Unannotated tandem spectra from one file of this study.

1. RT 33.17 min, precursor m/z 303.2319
257.2286 / 100%, 303.2307 / 79%, 175.1475 / 34%, 241.1981 / 25%, 258.2243 / 22%, 201.1485 / 19%
285.2016 / 19%, 105.0615 / 18%, 287.1951 / 15%, 81.0690 / 9%
